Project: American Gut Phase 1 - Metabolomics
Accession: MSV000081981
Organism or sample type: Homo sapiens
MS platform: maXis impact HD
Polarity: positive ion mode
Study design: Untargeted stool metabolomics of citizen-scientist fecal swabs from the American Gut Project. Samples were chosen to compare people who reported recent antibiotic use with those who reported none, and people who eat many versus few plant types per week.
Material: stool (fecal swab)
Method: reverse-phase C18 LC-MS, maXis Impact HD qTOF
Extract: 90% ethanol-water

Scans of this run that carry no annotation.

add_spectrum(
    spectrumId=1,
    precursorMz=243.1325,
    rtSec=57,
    mzs=[84.0435,85.0748,121.0643,132.1027,133.0997,168.0328,216.1419,220.0172,223.0350,243.1356],
    intensities=[38,38,39,39,35,38,36,36,38,100]
)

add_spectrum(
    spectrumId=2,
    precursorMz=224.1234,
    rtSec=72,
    mzs=[94.0462,117.0728,120.0805,121.0287,147.1187,153.0618,165.0584,166.0587,178.1297,204.1346],
    intensities=[13,10,24,25,11,10,100,11,11,9]
)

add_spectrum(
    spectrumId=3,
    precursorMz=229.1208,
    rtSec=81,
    mzs=[86.0976,116.0713,128.9479,163.9421,180.0262,182.1112,183.0747,186.0618,211.1035,214.1080],
    intensities=[100,14,6,10,6,6,6,11,20,10]
)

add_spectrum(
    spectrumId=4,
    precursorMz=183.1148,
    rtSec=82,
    mzs=[97.9690,113.9632,136.9574,137.9656,138.0553,141.9562,142.0880,145.1362,159.9682,183.1122],
    intensities=[100,21,12,10,10,47,12,10,52,19]
)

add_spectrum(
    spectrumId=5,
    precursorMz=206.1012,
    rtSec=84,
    mzs=[118.0668,130.0681,132.0834,142.0648,143.0727,144.0832,146.0602,159.0933,188.0707,189.0729],
    intensities=[16,6,17,6,15,6,64,10,100,12]
)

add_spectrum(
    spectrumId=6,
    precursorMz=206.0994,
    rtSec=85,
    mzs=[118.0638,132.0807,142.0653,143.0723,144.0793,146.0604,159.0907,170.0616,188.0710,189.0755],
    intensities=[12,7,3,6,10,41,9,3,100,13]
)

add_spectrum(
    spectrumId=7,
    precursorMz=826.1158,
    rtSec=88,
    mzs=[147.0669,188.0702,205.0957,331.9588,540.0059,547.8903,622.0280,622.9785,623.0342,624.0410],
    intensities=[6,21,12,8,9,6,100,6,17,6]
)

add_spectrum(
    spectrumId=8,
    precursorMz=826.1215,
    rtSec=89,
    mzs=[188.0704,189.0781,205.0982,534.2208,540.0114,558.0210,621.9562,622.0303,623.0245,643.9999],
    intensities=[28,14,29,5,5,4,9,100,14,6]
)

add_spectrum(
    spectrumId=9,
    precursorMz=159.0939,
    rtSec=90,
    mzs=[106.9902,115.0229,129.0582,129.1022,130.0639,132.0793,136.0756,140.1090,141.0867,159.0927],
    intensities=[14,10,9,10,14,23,9,10,11,100]
)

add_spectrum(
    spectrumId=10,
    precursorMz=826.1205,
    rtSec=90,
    mzs=[146.0573,188.0714,189.0823,205.0989,351.9451,415.9722,457.9746,540.0084,622.0282,623.0350],
    intensities=[5,27,4,33,4,5,4,11,100,18]
)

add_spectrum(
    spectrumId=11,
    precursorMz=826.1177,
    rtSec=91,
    mzs=[159.0922,188.0704,189.0783,205.0984,206.1011,267.9452,287.9440,540.0055,622.0298,623.0435],
    intensities=[4,28,5,27,10,4,6,8,100,12]
)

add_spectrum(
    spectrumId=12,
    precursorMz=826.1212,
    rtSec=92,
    mzs=[188.0696,189.0782,205.0702,205.0955,206.0985,289.9448,413.9790,477.9909,622.0271,623.0309],
    intensities=[41,8,4,24,6,4,5,4,100,12]
)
